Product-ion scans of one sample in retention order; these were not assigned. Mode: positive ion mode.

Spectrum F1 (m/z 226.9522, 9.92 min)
90.9762,100.0% 158.9633,56.5%
204.0186,5.4% 185.1061,5.1%
148.0867,4.5% 205.0015,4.4%
186.0775,3.9% 201.1030,3.9%
158.0701,3.8% 176.9837,3.8%
127.1186,3.6% 162.0998,3.6%
186.1066,3.2% 211.1121,3.0%

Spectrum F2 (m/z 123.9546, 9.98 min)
121.9665,100.0% 83.0605,72.8%
107.0613,37.0%

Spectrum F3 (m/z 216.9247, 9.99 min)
80.9468,100.0% 192.9878,42.1%
90.9766,40.5% 148.0339,25.4%
200.1215,22.2% 136.0853,21.4%
136.0531,19.0% 182.1895,19.0%
202.0761,18.3% 174.0980,17.5%
134.0835,16.7% 148.0858,16.7%
194.9482,16.7% 134.0593,15.9%

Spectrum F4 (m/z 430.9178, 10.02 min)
226.9488,100.0% 429.2960,58.2%
90.9761,54.0% 365.1344,42.8%
158.9633,33.9% 362.9274,24.7%
428.1937,17.1% 428.3135,12.8%
213.0545,10.2% 263.9466,9.9%
258.0062,9.5% 162.9993,9.2%
295.1416,9.2% 428.2390,9.2%

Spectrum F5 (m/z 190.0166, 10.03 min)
104.0064,100.0% 165.9902,50.2%
87.9773,37.2% 172.0891,31.4%
125.0675,25.1% 107.0597,23.7%
132.0572,22.7% 124.9591,20.8%
105.0036,18.4% 147.0166,16.4%
148.0028,15.9% 152.1058,15.0%
108.0569,14.0% 149.0837,14.0%

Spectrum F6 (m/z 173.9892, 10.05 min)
173.9897,100.0% 132.0825,38.9%
115.8373,29.5% 155.0503,24.2%
150.9236,23.1% 157.0535,22.1%
145.0723,21.0% 89.9932,18.9%
131.0782,18.9% 87.0457,17.9%
131.0693,17.9%

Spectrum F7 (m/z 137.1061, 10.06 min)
137.1073,100.0% 83.0575,7.5%
110.0728,4.9%

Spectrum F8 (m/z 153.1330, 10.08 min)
126.0787,100.0% 137.1084,100.0%
125.0798,76.7% 124.0892,60.0%

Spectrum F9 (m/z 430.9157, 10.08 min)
226.9501,100.0% 429.2835,47.7%
90.9772,35.1% 158.9655,32.5%
365.1337,27.8% 428.3022,22.7%
311.2963,8.8% 235.9615,8.0%
375.6579,7.7% 384.2419,7.7%
265.1277,7.2% 218.1803,7.0%
243.0323,7.0% 247.0037,6.7%

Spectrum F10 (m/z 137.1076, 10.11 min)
137.1092,100.0% 120.0730,18.8%
119.0522,18.2% 110.0935,15.9%
122.0832,15.3% 95.0582,14.7%
105.0461,14.7% 82.0556,11.8%
135.0966,11.8% 109.0748,11.2%
121.9649,9.4%

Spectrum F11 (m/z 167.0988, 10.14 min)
124.0863,100.0% 125.0834,27.1%
167.1012,23.9% 109.0791,5.0%
85.0384,4.0% 135.9653,2.6%
153.1339,2.6% 107.0580,2.5%
149.0652,2.4% 84.0440,2.3%
127.0683,2.1% 128.0889,2.1%

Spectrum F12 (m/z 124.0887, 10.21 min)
124.0868,100.0% 83.0611,1.1%
82.9390,0.6% 121.9658,0.6%

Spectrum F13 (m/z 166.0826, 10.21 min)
124.0863,100.0% 125.0815,37.1%
148.0892,16.9% 149.0823,13.7%
84.0551,5.5% 83.0597,4.9%
126.0887,2.8% 123.0917,2.6%
149.0354,2.4% 150.0915,2.2%
147.9055,2.1%

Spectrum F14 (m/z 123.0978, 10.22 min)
83.0610,100.0% 100.9489,36.4%
103.9564,23.2% 98.9532,18.6%
96.0793,16.6% 105.9542,12.6%
107.0608,11.9%

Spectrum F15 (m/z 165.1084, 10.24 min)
165.1117,100.0% 124.0868,98.3%
148.0857,48.1% 125.0825,25.0%
83.0601,14.5% 149.0884,12.6%
106.0800,4.4% 147.0912,3.6%
124.0576,3.2% 82.0638,3.0%
121.0795,2.7% 121.9626,2.4%
124.0328,2.3%

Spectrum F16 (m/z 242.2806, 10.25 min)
242.2823,100.0% 90.9759,34.2%
195.9682,17.1% 107.9700,11.3%
213.9868,9.3% 106.9489,8.8%
177.9987,8.0% 188.0795,7.3%
216.1158,7.3% 218.9925,6.8%
108.9148,6.3% 224.1206,6.3%
85.1047,6.0% 203.1088,6.0%

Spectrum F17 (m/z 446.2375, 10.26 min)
443.3344,100.0% 446.2426,92.2%
389.1564,30.2% 333.1151,25.8%
259.0334,25.4% 444.3384,23.7%
444.2785,19.3% 244.9478,17.3%
226.9477,15.3% 154.9738,14.9%
179.0593,14.9% 177.0270,13.6%
341.1854,13.6% 411.2932,12.5%

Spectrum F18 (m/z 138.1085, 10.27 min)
119.0577,100.0% 121.0625,78.4%
84.0417,67.6% 96.0807,54.1%
122.0892,54.1%

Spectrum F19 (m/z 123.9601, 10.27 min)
123.9637,100.0% 83.0593,2.2%
105.9592,1.9% 107.0605,1.8%
121.9638,1.4%

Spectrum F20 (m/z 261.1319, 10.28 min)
261.1317,100.0% 90.9764,18.0%
126.0259,16.5% 144.9868,5.3%
158.9653,5.1% 217.8399,5.1%
199.1348,5.0% 245.1606,4.5%
204.0242,4.3% 189.1142,4.2%
259.1107,4.2% 187.1194,4.0%
192.0991,3.9% 221.0794,3.9%

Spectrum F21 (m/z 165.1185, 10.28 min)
124.0871,100.0% 125.0795,47.1%
83.0604,21.4% 147.0905,7.2%
107.0758,5.4% 117.0557,3.6%
107.0609,3.2% 108.0038,3.1%
138.0972,2.9% 148.0915,2.8%
148.1145,2.4% 149.0863,2.4%
79.0516,2.0% 106.0361,2.0%

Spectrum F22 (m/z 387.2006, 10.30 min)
387.1970,100.0% 385.2605,26.7%
385.2890,21.3% 283.1476,9.5%
385.1797,9.5% 169.0342,7.0%
191.0210,6.8% 168.0385,6.1%
371.2191,5.7% 300.9034,5.5%
123.0406,5.2% 341.1953,5.2%
307.1108,4.8% 319.1174,4.7%

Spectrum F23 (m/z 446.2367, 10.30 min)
443.3304,100.0% 444.3381,51.2%
389.1740,32.7% 333.1069,31.8%
263.9625,23.5% 443.2627,21.2%
444.2455,19.8% 255.0563,18.9%
259.0341,18.9% 311.3083,16.6%
332.9643,16.6% 399.2249,16.1%
444.2887,16.1% 142.0946,14.7%

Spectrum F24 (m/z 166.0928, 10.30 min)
124.0860,100.0% 125.0830,29.0%
148.0868,17.2% 83.0594,5.8%
107.0623,5.2% 81.0440,3.8%
84.0445,3.7% 123.0953,2.9%
127.1047,2.6% 149.0817,2.3%
74.9828,2.1% 122.8458,2.1%

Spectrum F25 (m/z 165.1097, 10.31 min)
165.1127,100.0% 124.0866,85.3%
148.0830,19.4% 125.0767,12.7%
108.0063,6.1% 126.0518,4.6%
83.0594,3.9% 108.0448,3.6%
84.0716,3.5% 96.9202,3.1%
81.0481,3.0% 82.0268,3.0%
121.0716,2.9% 134.0686,2.8%

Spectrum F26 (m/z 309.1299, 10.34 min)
309.1297,100.0% 307.1487,28.4%
158.9612,19.5% 229.0120,14.1%
172.9790,9.6% 185.1241,9.4%
152.0061,9.2% 307.1909,8.9%
237.1118,8.0% 284.0203,8.0%
251.1244,7.7% 133.0804,7.5%
183.0883,7.5% 201.9977,7.5%

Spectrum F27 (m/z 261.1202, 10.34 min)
91.0605,100.0% 187.1312,94.1%
217.0804,91.2% 156.0134,82.4%
174.0992,79.4% 189.0924,73.5%
171.1430,70.6% 202.1005,70.6%
245.1515,67.7% 138.0534,64.7%
150.0996,64.7% 137.1087,61.8%
135.0001,55.9% 204.0188,55.9%

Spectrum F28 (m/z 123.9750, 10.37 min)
83.0595,100.0% 107.0586,81.1%
100.9496,37.0%

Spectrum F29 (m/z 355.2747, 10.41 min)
353.2638,100.0% 218.9385,44.7%
218.9211,31.1% 353.1969,31.1%
193.0814,29.1% 90.9772,26.2%
177.9259,26.2% 195.0980,26.2%
211.9695,26.2% 286.9933,25.2%
249.0464,24.3% 254.1499,23.3%
137.0586,22.3% 215.0994,22.3%

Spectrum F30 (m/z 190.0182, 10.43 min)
87.9785,100.0% 104.0064,95.9%
105.0039,56.8% 165.9856,53.9%
147.0130,49.1% 125.0706,35.5%
147.0966,30.2% 121.9651,25.5%
172.0906,21.3% 148.0908,20.7%
110.0630,19.5% 148.0048,19.5%
121.0730,16.0% 173.1106,16.0%

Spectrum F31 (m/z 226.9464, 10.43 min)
90.9769,100.0% 158.9639,31.8%
159.9758,4.1% 140.9886,2.5%
143.9624,2.1% 181.9256,2.0%
202.0032,2.0%

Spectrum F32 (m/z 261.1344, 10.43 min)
126.0262,100.0% 158.9563,30.6%
191.0344,29.3% 202.1384,27.4%
90.9789,26.1% 148.0883,21.7%
245.1724,21.7% 138.1098,20.4%
202.0879,15.9% 208.1093,12.7%
173.9849,11.5% 167.1047,10.8%
231.0687,10.8% 125.0806,10.2%

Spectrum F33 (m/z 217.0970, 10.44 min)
80.9490,100.0% 90.9777,51.9%
82.9443,51.1% 175.1149,32.1%
148.0107,29.8% 173.1107,29.8%
159.0946,29.0% 193.0052,27.5%
176.1028,22.1% 133.0603,19.8%
135.0912,19.1% 215.1310,19.1%
110.0377,18.3% 80.0482,17.6%

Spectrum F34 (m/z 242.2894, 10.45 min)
90.9763,100.0% 87.9796,36.0%
199.1468,28.0% 159.0947,25.0%
195.9685,25.0% 184.0821,21.0%
220.9980,21.0% 109.1013,20.0%
213.9761,19.0% 203.0828,17.0%

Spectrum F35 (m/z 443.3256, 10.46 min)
443.3297,100.0% 441.2050,16.6%
179.0624,14.2% 389.1685,13.1%
441.3618,13.1% 399.2408,11.6%
195.1012,10.9% 226.9524,9.4%
287.0996,9.2% 441.3136,8.3%
164.0872,8.1% 233.0309,8.1%
399.9313,7.9% 101.0687,7.6%

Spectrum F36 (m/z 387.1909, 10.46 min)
385.2521,100.0% 385.2952,66.4%
169.0334,59.7% 341.1956,52.6%
90.9767,32.7% 255.1173,23.2%
190.0228,22.3% 357.1875,17.1%
377.7855,15.2% 188.9679,14.7%
221.8610,14.7% 152.0081,13.7%
164.0805,13.7% 240.1020,13.3%

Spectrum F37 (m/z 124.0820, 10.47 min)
83.0611,100.0%

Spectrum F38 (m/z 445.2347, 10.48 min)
445.2328,100.0% 443.3374,40.3%
389.1698,14.8% 443.2277,10.8%
315.0981,7.8% 259.0276,5.8%
399.2325,4.9% 343.1635,4.0%
263.9591,3.9% 331.9428,3.9%
183.0643,3.8% 345.1733,3.8%
415.1850,3.8% 225.0354,3.6%

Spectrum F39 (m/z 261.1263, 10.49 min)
261.1299,100.0% 126.0256,11.1%
90.9784,6.6% 158.9654,3.2%
245.1491,3.1% 96.9100,2.8%
150.1087,2.8% 204.0738,2.4%
144.9756,2.3% 181.0163,2.3%
174.1098,2.2% 188.9525,2.2%
161.0822,2.1% 123.9400,2.0%

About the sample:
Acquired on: impact
Method: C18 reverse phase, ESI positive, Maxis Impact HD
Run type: blank
Dataset: Malawi Legume Study
Keywords: Stool, metabolomics
